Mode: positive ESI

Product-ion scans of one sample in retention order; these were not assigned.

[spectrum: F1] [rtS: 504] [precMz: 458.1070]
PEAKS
107.0927 = 5
119.0894 = 6
183.1215 = 5
193.1044 = 6
233.1435 = 5
353.1668 = 5
414.0776 = 100
415.0856 = 12
416.0901 = 9
417.0730 = 4

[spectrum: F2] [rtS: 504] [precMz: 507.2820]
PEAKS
217.1639 = 2
292.9813 = 10
293.9711 = 3
305.9890 = 3
348.0349 = 3
359.1957 = 3
390.0841 = 24
391.0812 = 9
445.1133 = 3
507.2798 = 100

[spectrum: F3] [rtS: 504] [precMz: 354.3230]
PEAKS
61.0124 = 11
75.0303 = 29
77.0071 = 18
81.0745 = 7
85.0501 = 45
97.0498 = 66
99.0653 = 100
101.0443 = 39
111.0659 = 24
113.0816 = 43

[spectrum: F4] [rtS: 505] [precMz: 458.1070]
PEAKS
93.0743 = 6
103.0545 = 7
117.0736 = 5
119.0877 = 5
147.1145 = 5
149.1275 = 4
374.0671 = 5
414.0791 = 100
415.0790 = 8
416.0819 = 15

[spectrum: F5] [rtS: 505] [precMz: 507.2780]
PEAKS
119.0923 = 3
291.9696 = 3
292.9788 = 13
293.9910 = 4
305.9872 = 9
359.1819 = 3
390.0816 = 41
391.0815 = 3
445.1238 = 5
507.2802 = 100

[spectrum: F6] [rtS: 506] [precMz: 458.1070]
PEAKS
91.0627 = 6
107.0930 = 8
119.0837 = 17
129.0727 = 9
145.1055 = 6
197.1389 = 7
199.1572 = 9
414.0779 = 100
415.0761 = 14
416.0845 = 9

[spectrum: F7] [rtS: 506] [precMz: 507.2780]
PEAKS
169.0995 = 6
292.9787 = 15
305.9898 = 10
306.9955 = 7
316.9822 = 7
390.0807 = 36
391.0899 = 12
392.0895 = 5
432.0916 = 6
507.2778 = 100

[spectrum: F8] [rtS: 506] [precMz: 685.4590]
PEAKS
86.0991 = 51
121.0169 = 16
183.1161 = 13
185.1701 = 15
199.1856 = 100
201.1267 = 39
227.1804 = 59
229.1245 = 15
267.2467 = 13
328.1942 = 16

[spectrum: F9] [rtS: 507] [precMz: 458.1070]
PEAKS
105.0728 = 25
147.1169 = 12
159.1228 = 10
193.1051 = 10
272.1360 = 9
372.0220 = 10
376.0741 = 20
391.1136 = 11
414.0870 = 100
415.0789 = 44

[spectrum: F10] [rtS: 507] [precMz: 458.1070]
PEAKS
83.0884 = 14
86.0953 = 17
105.0743 = 35
119.0883 = 25
171.1180 = 14
414.0746 = 100
415.0790 = 19
416.0719 = 21
417.1194 = 16
430.1035 = 18

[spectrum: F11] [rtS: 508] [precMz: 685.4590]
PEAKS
86.0993 = 61
121.0174 = 12
154.1600 = 12
199.1853 = 100
201.1274 = 54
215.1071 = 12
227.1809 = 71
229.1250 = 22
328.1913 = 21
342.2094 = 13

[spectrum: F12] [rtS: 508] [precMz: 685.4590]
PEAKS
86.0999 = 66
154.1631 = 11
183.1172 = 14
199.1855 = 100
201.1270 = 54
227.1816 = 61
228.1825 = 11
229.1242 = 15
296.1984 = 11
328.1930 = 18

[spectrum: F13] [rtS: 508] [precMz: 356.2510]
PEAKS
74.0628 = 100
81.0738 = 10
84.0486 = 19
95.0894 = 19
99.0650 = 9
100.0663 = 10
102.0581 = 89
109.1041 = 8
111.0667 = 9
120.0693 = 82

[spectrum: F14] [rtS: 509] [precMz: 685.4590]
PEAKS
86.0993 = 60
183.1176 = 9
199.1853 = 100
201.1280 = 44
215.1049 = 10
227.1811 = 52
228.1846 = 10
229.1236 = 20
267.2486 = 8
328.1924 = 30

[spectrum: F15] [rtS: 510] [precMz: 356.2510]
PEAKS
74.0628 = 83
81.0739 = 11
84.0477 = 19
85.0483 = 7
95.0886 = 22
99.0654 = 6
102.0583 = 100
103.0616 = 6
109.1043 = 8
120.0691 = 85

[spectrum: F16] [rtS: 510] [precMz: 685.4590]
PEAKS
86.0993 = 48
185.1712 = 18
199.1839 = 100
200.1891 = 10
201.1269 = 44
227.1810 = 55
229.1226 = 12
245.1878 = 12
328.1925 = 24
441.2807 = 12

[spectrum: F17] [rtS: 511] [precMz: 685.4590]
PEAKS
86.0987 = 53
199.1845 = 100
200.1890 = 12
201.1281 = 66
215.1046 = 12
227.1802 = 56
229.1209 = 21
328.1943 = 23
342.2076 = 14
441.2711 = 19

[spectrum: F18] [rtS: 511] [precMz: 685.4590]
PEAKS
86.0990 = 64
185.1680 = 14
199.1859 = 100
201.1288 = 67
215.1083 = 15
227.1802 = 77
228.1837 = 30
229.1228 = 31
328.1935 = 31
342.2085 = 18

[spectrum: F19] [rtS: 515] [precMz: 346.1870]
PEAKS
79.0552 = 22
103.0566 = 87
181.0956 = 45
182.1010 = 76
183.1083 = 42
194.1009 = 21
195.1076 = 35
196.1165 = 100
197.1243 = 44
198.1322 = 66

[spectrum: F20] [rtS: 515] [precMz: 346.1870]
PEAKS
79.0576 = 25
103.0574 = 61
107.0522 = 27
181.0957 = 40
182.1008 = 76
183.1090 = 41
195.1084 = 24
196.1162 = 100
197.1242 = 46
198.1309 = 76

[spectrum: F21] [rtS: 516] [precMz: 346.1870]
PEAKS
103.0570 = 83
107.0530 = 25
168.0812 = 29
181.0955 = 52
182.1001 = 67
183.1085 = 38
195.1093 = 28
196.1163 = 100
197.1225 = 51
198.1328 = 91

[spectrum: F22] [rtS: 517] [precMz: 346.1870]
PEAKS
79.0571 = 20
103.0577 = 61
181.0953 = 38
182.0999 = 74
183.1098 = 35
194.1000 = 23
195.1084 = 26
196.1154 = 100
197.1234 = 32
198.1338 = 76

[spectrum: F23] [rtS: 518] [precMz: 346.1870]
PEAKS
103.0570 = 77
181.0945 = 63
182.0989 = 100
183.1082 = 30
195.1105 = 26
196.1147 = 98
197.1215 = 42
198.1316 = 78
208.1176 = 25
210.1337 = 33

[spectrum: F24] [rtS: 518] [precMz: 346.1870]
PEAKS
103.0575 = 64
107.0518 = 23
181.0945 = 46
182.0991 = 99
183.1112 = 20
194.0991 = 25
195.1072 = 25
196.1158 = 100
197.1236 = 54
198.1318 = 87

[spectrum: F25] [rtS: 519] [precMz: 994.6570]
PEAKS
199.1844 = 42
201.1272 = 28
227.1799 = 54
229.1233 = 28
310.2072 = 68
328.1884 = 32
328.2138 = 75
395.2776 = 28
423.2900 = 33
441.2902 = 100

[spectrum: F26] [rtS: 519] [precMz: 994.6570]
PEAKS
86.0992 = 28
199.1836 = 50
227.1795 = 52
310.2060 = 66
328.2162 = 73
342.2088 = 39
423.2896 = 37
441.2889 = 100
554.3833 = 33
685.4567 = 30

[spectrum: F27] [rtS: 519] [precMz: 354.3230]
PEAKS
61.0136 = 36
75.0296 = 41
77.0098 = 20
85.0496 = 55
97.0498 = 74
99.0652 = 100
101.0440 = 49
109.0480 = 12
111.0666 = 18
113.0813 = 57

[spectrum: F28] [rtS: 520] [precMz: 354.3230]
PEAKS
61.0135 = 23
75.0292 = 29
77.0102 = 11
85.0504 = 62
95.0342 = 9
97.0504 = 73
99.0661 = 100
101.0446 = 39
111.0661 = 30
113.0806 = 35

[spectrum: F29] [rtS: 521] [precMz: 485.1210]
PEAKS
67.0583 = 11
105.0716 = 11
132.0483 = 18
133.1031 = 31
149.1378 = 12
167.9554 = 11
211.0968 = 12
219.1751 = 25
227.9563 = 16
485.1183 = 100

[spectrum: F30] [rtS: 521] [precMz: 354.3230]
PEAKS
61.0126 = 23
75.0291 = 24
77.0083 = 23
85.0499 = 59
97.0489 = 81
99.0655 = 100
100.0658 = 15
101.0446 = 44
111.0648 = 23
113.0812 = 36

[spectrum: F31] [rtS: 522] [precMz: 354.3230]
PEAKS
61.0127 = 33
75.0289 = 30
77.0089 = 14
85.0500 = 46
97.0505 = 68
99.0648 = 100
100.0681 = 15
101.0455 = 43
111.0645 = 19
113.0819 = 43

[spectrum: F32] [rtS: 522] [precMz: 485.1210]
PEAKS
91.0567 = 23
133.0929 = 10
133.1014 = 14
159.0866 = 13
181.1020 = 7
219.1825 = 10
376.0605 = 21
389.1974 = 12
390.1053 = 8
485.1219 = 100

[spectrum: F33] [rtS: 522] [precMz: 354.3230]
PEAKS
61.0127 = 24
75.0298 = 25
77.0081 = 11
85.0498 = 43
95.0359 = 9
97.0489 = 52
99.0655 = 100
101.0455 = 42
111.0648 = 17
113.0828 = 38

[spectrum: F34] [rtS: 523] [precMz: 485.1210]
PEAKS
91.0577 = 49
110.1019 = 23
112.0800 = 33
133.1025 = 28
163.1006 = 33
183.1218 = 28
204.1435 = 23
249.9457 = 24
380.3111 = 31
485.1215 = 100

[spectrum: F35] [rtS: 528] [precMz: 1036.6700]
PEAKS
86.0995 = 80
201.1270 = 52
227.1796 = 66
245.1909 = 53
328.1929 = 77
342.2090 = 48
352.2151 = 76
370.2278 = 48
441.2790 = 53
465.3030 = 100

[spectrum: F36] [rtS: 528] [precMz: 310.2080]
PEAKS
165.0744 = 22
167.0784 = 35
168.0858 = 32
181.0917 = 49
182.1011 = 90
183.1080 = 48
196.1170 = 100
197.1249 = 31
198.1284 = 50
212.1471 = 16

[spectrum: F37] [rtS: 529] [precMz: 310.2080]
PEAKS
130.0767 = 16
167.0808 = 22
168.0853 = 27
181.0918 = 51
182.0980 = 62
183.1094 = 43
196.1173 = 100
197.1228 = 23
209.8764 = 31
212.1438 = 17

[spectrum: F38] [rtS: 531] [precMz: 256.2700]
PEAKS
74.0632 = 34
81.0721 = 18
86.1073 = 25
88.0802 = 99
91.0536 = 39
97.0679 = 22
102.0979 = 100
128.0570 = 19
242.1241 = 15
256.2707 = 55

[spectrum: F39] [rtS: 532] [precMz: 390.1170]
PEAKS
97.0138 = 8
124.0242 = 17
167.9983 = 45
219.0122 = 16
221.0065 = 8
250.9837 = 30
291.0006 = 23
304.0102 = 18
305.9981 = 13
390.1172 = 100

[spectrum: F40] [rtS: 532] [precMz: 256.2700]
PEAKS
67.0574 = 12
71.0532 = 20
74.0642 = 15
88.0791 = 100
100.0803 = 9
102.0945 = 59
103.1010 = 9
116.1079 = 23
214.0493 = 7
256.2679 = 45

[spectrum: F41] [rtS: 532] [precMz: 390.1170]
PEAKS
124.0260 = 22
166.9888 = 9
167.9974 = 49
219.0103 = 19
250.9802 = 49
291.0028 = 30
292.0044 = 9
294.0121 = 9
304.0069 = 26
390.1186 = 100

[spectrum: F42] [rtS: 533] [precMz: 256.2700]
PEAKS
74.0646 = 20
77.0436 = 12
88.0780 = 100
89.0810 = 29
95.0927 = 20
100.0800 = 33
102.0932 = 58
116.1131 = 32
172.9848 = 11
256.2682 = 78

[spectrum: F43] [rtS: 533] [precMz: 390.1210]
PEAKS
124.0244 = 21
167.9970 = 37
219.0068 = 18
250.9808 = 30
290.9957 = 24
292.0036 = 10
292.9863 = 9
304.0068 = 15
376.0616 = 10
390.1175 = 100

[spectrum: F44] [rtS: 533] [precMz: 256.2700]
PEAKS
72.0541 = 11
74.0632 = 26
83.0907 = 12
88.0790 = 100
89.0809 = 10
93.0753 = 13
97.1039 = 22
102.0935 = 78
116.1086 = 38
256.2714 = 54

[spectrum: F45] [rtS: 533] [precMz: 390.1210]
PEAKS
97.0155 = 10
124.0246 = 14
167.9975 = 52
219.0089 = 11
250.9811 = 32
251.9893 = 10
252.9815 = 9
291.0014 = 22
304.0059 = 21
390.1177 = 100

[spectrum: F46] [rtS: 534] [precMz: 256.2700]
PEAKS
69.0732 = 12
72.0451 = 6
74.0641 = 23
79.0567 = 9
88.0798 = 100
93.0741 = 10
102.0933 = 38
116.1094 = 12
117.1156 = 6
256.2688 = 34

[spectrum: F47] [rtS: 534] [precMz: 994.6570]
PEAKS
86.0992 = 33
199.1851 = 39
201.1285 = 23
227.1799 = 54
310.2063 = 65
328.2074 = 96
342.2082 = 24
423.2863 = 39
441.2922 = 100
554.3827 = 35

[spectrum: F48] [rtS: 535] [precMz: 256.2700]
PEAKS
67.0623 = 41
69.0747 = 21
79.0529 = 19
88.0787 = 100
91.0565 = 19
102.0924 = 70
108.0923 = 16
115.0558 = 30
147.1145 = 16
256.2689 = 47

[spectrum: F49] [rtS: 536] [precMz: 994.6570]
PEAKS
86.0998 = 31
199.1859 = 40
201.1281 = 34
227.1794 = 56
310.2067 = 63
328.1895 = 29
328.2120 = 86
423.2898 = 36
441.2915 = 100
554.3812 = 28

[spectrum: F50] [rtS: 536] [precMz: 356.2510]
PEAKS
60.0490 = 11
81.0731 = 22
84.0476 = 15
88.0422 = 37
93.0729 = 9
95.0891 = 32
97.0521 = 9
99.0669 = 10
106.0532 = 100
109.1040 = 14

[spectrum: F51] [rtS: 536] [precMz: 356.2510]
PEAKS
60.0482 = 9
81.0735 = 10
83.0902 = 8
84.0476 = 8
86.0627 = 8
88.0415 = 31
95.0883 = 28
99.0629 = 9
106.0531 = 100
109.1045 = 14

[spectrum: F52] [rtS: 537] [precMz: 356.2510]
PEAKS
60.0455 = 10
67.0578 = 10
81.0722 = 12
84.0426 = 9
88.0421 = 28
95.0891 = 32
97.0484 = 12
98.0524 = 12
102.0563 = 10
106.0531 = 100

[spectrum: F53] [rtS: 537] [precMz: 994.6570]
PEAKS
86.0996 = 27
199.1845 = 39
201.1279 = 29
227.1807 = 54
310.2071 = 64
328.2062 = 85
342.2087 = 29
423.2894 = 27
441.2910 = 100
554.3890 = 23

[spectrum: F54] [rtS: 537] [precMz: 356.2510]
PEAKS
60.0490 = 9
81.0743 = 19
83.0903 = 9
88.0415 = 39
95.0886 = 42
99.0658 = 11
100.0682 = 11
106.0530 = 100
109.1039 = 10
111.0657 = 11

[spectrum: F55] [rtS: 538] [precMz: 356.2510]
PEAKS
60.0474 = 11
81.0727 = 20
82.0772 = 6
88.0425 = 33
95.0868 = 31
97.1048 = 8
98.0470 = 6
99.0665 = 6
106.0530 = 100
109.1040 = 14

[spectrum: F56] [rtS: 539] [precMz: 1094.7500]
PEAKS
186.1548 = 9
199.1848 = 10
227.1797 = 14
328.1895 = 17
356.2483 = 100
357.2507 = 11
441.2761 = 51
469.3330 = 74
470.3362 = 12
582.4203 = 25

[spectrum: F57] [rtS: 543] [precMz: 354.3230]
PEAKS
61.0141 = 34
75.0282 = 20
77.0082 = 17
85.0504 = 44
95.0856 = 12
97.0495 = 59
99.0654 = 100
101.0459 = 35
111.0648 = 26
113.0822 = 29

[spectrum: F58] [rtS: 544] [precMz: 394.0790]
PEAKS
209.1156 = 18
220.9904 = 19
251.9548 = 18
252.9595 = 24
291.9727 = 15
292.9795 = 100
293.9867 = 41
305.9893 = 46
376.0670 = 84
377.0710 = 17

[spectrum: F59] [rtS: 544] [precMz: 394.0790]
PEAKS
206.9961 = 15
220.9881 = 21
251.9536 = 18
252.9627 = 26
291.9747 = 17
292.9794 = 97
293.9849 = 35
305.9877 = 58
376.0664 = 100
377.0686 = 16

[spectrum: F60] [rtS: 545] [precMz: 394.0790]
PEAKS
169.9781 = 15
220.9901 = 22
251.9526 = 14
252.9591 = 27
291.9729 = 16
292.9794 = 100
293.9840 = 27
305.9872 = 52
376.0676 = 78
377.0690 = 16

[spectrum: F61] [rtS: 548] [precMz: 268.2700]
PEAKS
69.0734 = 2
84.0846 = 3
86.0997 = 88
87.1013 = 4
95.0903 = 2
112.0807 = 2
140.1138 = 2
142.1263 = 2
156.1389 = 3
268.2688 = 100

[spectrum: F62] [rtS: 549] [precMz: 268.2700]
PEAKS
84.0850 = 6
86.0996 = 83
87.1037 = 4
95.0871 = 3
140.1082 = 4
142.1273 = 3
143.0771 = 1
156.1433 = 5
170.1507 = 3
268.2689 = 100

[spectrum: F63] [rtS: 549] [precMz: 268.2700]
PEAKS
84.0859 = 2
86.0995 = 100
87.1024 = 3
140.0977 = 2
142.1271 = 7
154.1291 = 2
156.1435 = 3
165.0757 = 2
227.1406 = 2
268.2693 = 92

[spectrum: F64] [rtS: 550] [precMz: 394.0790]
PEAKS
209.1157 = 14
220.9898 = 17
251.9541 = 15
252.9611 = 24
291.9726 = 20
292.9800 = 100
293.9836 = 33
305.9879 = 58
376.0674 = 86
377.0694 = 15

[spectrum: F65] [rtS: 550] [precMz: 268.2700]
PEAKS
70.0753 = 2
84.0839 = 6
86.0991 = 100
87.1032 = 3
95.0878 = 3
112.0776 = 4
140.1123 = 3
156.1423 = 6
169.0925 = 4
268.2685 = 95

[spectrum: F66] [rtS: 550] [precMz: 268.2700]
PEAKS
69.0718 = 6
84.0825 = 9
86.0998 = 90
87.1043 = 2
112.0771 = 2
140.1114 = 3
142.1252 = 3
156.1428 = 6
170.1595 = 3
268.2694 = 100

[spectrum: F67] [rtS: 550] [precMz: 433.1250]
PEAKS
252.9595 = 12
291.9722 = 14
292.9798 = 54
293.9850 = 21
305.9885 = 34
350.0863 = 12
376.0670 = 100
377.0689 = 22
378.0646 = 14
392.0992 = 16

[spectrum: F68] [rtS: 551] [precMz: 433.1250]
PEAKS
252.9599 = 14
291.9726 = 11
292.9801 = 59
293.9854 = 18
305.9883 = 35
350.0864 = 13
376.0671 = 100
377.0699 = 21
378.0649 = 12
392.0984 = 17

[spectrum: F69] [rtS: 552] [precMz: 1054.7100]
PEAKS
199.1850 = 13
227.1801 = 24
328.1921 = 12
342.2693 = 12
370.2645 = 100
371.2680 = 16
441.2770 = 22
483.3504 = 56
484.3537 = 13
596.4362 = 15

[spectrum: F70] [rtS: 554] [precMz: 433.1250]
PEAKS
252.9603 = 13
291.9747 = 16
292.9796 = 45
293.9843 = 15
305.9870 = 28
376.0665 = 100
377.0693 = 20
378.0631 = 13
392.0970 = 20
399.1357 = 9

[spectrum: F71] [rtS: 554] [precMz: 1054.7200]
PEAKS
199.1837 = 10
227.1799 = 22
328.1905 = 10
342.2668 = 8
370.2639 = 100
371.2662 = 15
441.2771 = 18
483.3489 = 53
484.3524 = 10
596.4326 = 10

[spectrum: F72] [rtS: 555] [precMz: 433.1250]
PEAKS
252.9605 = 14
291.9745 = 13
292.9809 = 40
293.9805 = 22
305.9889 = 35
350.0862 = 20
376.0675 = 100
377.0680 = 17
378.0613 = 13
392.0981 = 19

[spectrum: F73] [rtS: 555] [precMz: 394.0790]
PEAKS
169.9763 = 18
209.1178 = 18
220.9902 = 21
252.9592 = 21
291.9728 = 25
292.9792 = 100
293.9823 = 32
305.9891 = 53
376.0673 = 86
377.0688 = 20

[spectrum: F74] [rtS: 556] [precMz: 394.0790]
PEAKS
169.9740 = 18
209.1129 = 22
220.9861 = 19
252.9605 = 24
291.9732 = 19
292.9795 = 89
293.9844 = 30
305.9895 = 59
376.0656 = 100
377.0724 = 20

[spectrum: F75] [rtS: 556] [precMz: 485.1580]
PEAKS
374.0871 = 42
375.0847 = 12
376.0929 = 12
443.1444 = 100
444.1479 = 24
445.1409 = 13
467.1454 = 97
468.1472 = 23
469.1439 = 12
485.1571 = 87

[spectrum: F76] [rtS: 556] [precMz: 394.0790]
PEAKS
141.9832 = 17
209.1178 = 18
220.9889 = 22
251.9534 = 26
252.9607 = 32
292.9794 = 100
293.9820 = 43
305.9889 = 52
320.0025 = 19
376.0673 = 81

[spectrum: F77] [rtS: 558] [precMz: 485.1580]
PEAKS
350.0836 = 13
374.0874 = 44
375.0858 = 15
382.0424 = 15
409.1589 = 19
443.1453 = 98
444.1461 = 21
467.1469 = 100
468.1459 = 25
485.1571 = 79

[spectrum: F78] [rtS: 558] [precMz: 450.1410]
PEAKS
141.9818 = 15
266.9766 = 16
292.9793 = 47
305.9880 = 35
320.0036 = 16
334.0176 = 21
348.0357 = 16
390.0843 = 100
406.1135 = 100
407.1160 = 21

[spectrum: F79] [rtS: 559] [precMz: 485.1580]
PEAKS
350.0908 = 15
374.0882 = 37
376.0950 = 11
409.1583 = 12
443.1458 = 100
444.1486 = 20
445.1404 = 16
467.1463 = 78
468.1473 = 21
485.1559 = 67

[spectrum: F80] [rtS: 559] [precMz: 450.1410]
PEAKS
292.9799 = 39
293.9842 = 17
305.9877 = 42
334.0188 = 18
348.0349 = 16
364.1040 = 16
390.0827 = 98
391.0877 = 17
406.1140 = 100
407.1186 = 23

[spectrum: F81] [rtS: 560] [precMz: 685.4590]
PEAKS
86.0999 = 74
154.1639 = 9
185.1689 = 13
199.1850 = 100
200.1876 = 11
201.1273 = 45
213.1624 = 9
227.1781 = 51
229.1225 = 13
328.1927 = 15

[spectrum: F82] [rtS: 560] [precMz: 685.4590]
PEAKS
86.1004 = 83
183.1177 = 15
185.1702 = 15
199.1844 = 100
200.1876 = 14
201.1278 = 55
227.1799 = 60
229.1225 = 22
328.1931 = 24
342.2065 = 16

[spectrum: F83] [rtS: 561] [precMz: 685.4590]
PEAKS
86.1000 = 76
185.1674 = 14
199.1860 = 100
200.1874 = 10
201.1282 = 52
213.1663 = 14
227.1796 = 62
229.1249 = 14
267.2382 = 13
328.1900 = 23

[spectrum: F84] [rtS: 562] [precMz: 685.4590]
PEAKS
86.0988 = 64
183.1159 = 15
185.1693 = 14
199.1856 = 100
201.1287 = 53
215.1096 = 13
227.1803 = 62
229.1229 = 13
328.1967 = 19
342.2083 = 11

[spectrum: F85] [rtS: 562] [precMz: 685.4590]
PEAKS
86.0997 = 67
183.1165 = 18
185.1719 = 15
199.1851 = 100
200.1898 = 11
201.1274 = 49
213.1607 = 13
227.1819 = 64
229.1250 = 11
328.1908 = 19

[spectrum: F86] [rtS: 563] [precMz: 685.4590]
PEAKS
86.0992 = 64
185.1704 = 24
199.1844 = 100
200.1879 = 13
201.1268 = 58
215.1062 = 17
227.1814 = 60
229.1234 = 24
267.2472 = 15
328.1925 = 21

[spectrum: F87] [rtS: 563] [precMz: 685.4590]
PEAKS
86.0997 = 95
185.1705 = 22
199.1851 = 100
201.1269 = 44
227.1810 = 74
229.1228 = 18
267.2468 = 15
328.1916 = 19
342.2038 = 16
441.2781 = 16

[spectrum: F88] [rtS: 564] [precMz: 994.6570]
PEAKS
86.0996 = 58
199.1852 = 61
201.1269 = 35
227.1804 = 58
300.1609 = 86
338.2375 = 100
356.2491 = 69
413.2469 = 78
451.3242 = 33
469.3346 = 46

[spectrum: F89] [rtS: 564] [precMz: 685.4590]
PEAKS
86.0993 = 61
183.1173 = 17
199.1847 = 100
200.1850 = 12
201.1278 = 58
227.1810 = 59
228.1824 = 11
229.1223 = 15
267.2494 = 10
328.1932 = 26

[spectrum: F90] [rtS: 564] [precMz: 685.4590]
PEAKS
86.0991 = 73
185.1696 = 14
199.1854 = 100
200.1891 = 13
201.1268 = 62
215.1059 = 13
227.1809 = 47
229.1230 = 17
267.2450 = 12
328.1895 = 26

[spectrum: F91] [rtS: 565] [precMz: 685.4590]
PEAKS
86.1001 = 75
183.1176 = 16
185.1717 = 15
199.1862 = 100
201.1279 = 55
213.1641 = 11
215.1066 = 10
227.1803 = 56
229.1230 = 16
328.1873 = 11

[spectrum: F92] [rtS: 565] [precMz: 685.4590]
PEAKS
86.0995 = 74
185.1684 = 13
199.1860 = 100
200.1877 = 14
201.1281 = 72
227.1815 = 55
229.1227 = 18
267.2488 = 11
328.1959 = 21
342.2067 = 14

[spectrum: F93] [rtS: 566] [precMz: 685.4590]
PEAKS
86.0997 = 72
183.1163 = 10
185.1687 = 20
199.1846 = 100
200.1894 = 12
201.1282 = 55
227.1813 = 53
229.1209 = 15
267.2447 = 10
328.1911 = 21

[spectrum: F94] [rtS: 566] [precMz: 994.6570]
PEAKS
86.0995 = 75
199.1846 = 77
201.1286 = 46
227.1809 = 71
300.1618 = 90
338.2365 = 100
356.2496 = 80
413.2495 = 92
451.3226 = 46
469.3369 = 51

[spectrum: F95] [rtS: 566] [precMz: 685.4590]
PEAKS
86.0996 = 67
154.1649 = 14
185.1690 = 23
199.1857 = 100
201.1281 = 66
227.1800 = 51
229.1235 = 19
267.2492 = 12
328.1940 = 22
342.2133 = 20

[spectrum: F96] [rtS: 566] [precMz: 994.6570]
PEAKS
86.0998 = 73
199.1849 = 62
201.1275 = 39
227.1813 = 77
300.1617 = 85
338.2377 = 100
356.2513 = 69
413.2474 = 88
451.3225 = 36
469.3334 = 54

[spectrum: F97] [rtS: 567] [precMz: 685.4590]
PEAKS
86.0998 = 61
183.1173 = 9
185.1721 = 12
199.1859 = 100
200.1881 = 12
201.1281 = 66
215.1026 = 10
227.1804 = 48
229.1220 = 18
328.1906 = 23

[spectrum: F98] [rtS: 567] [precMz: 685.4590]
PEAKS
86.0993 = 79
183.1189 = 14
185.1683 = 13
199.1839 = 100
201.1276 = 78
227.1810 = 74
229.1225 = 24
267.2459 = 10
324.1839 = 11
328.1931 = 19

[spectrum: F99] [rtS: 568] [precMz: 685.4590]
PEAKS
86.0994 = 61
185.1680 = 15
199.1851 = 100
201.1281 = 39
213.1632 = 13
227.1801 = 47
229.1236 = 12
267.2485 = 10
328.1931 = 15
342.2099 = 14

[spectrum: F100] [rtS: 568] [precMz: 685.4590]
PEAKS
86.0994 = 67
183.1139 = 16
199.1829 = 100
200.1909 = 18
201.1264 = 52
227.1807 = 61
229.1232 = 16
267.2476 = 10
328.1920 = 12
342.2068 = 14
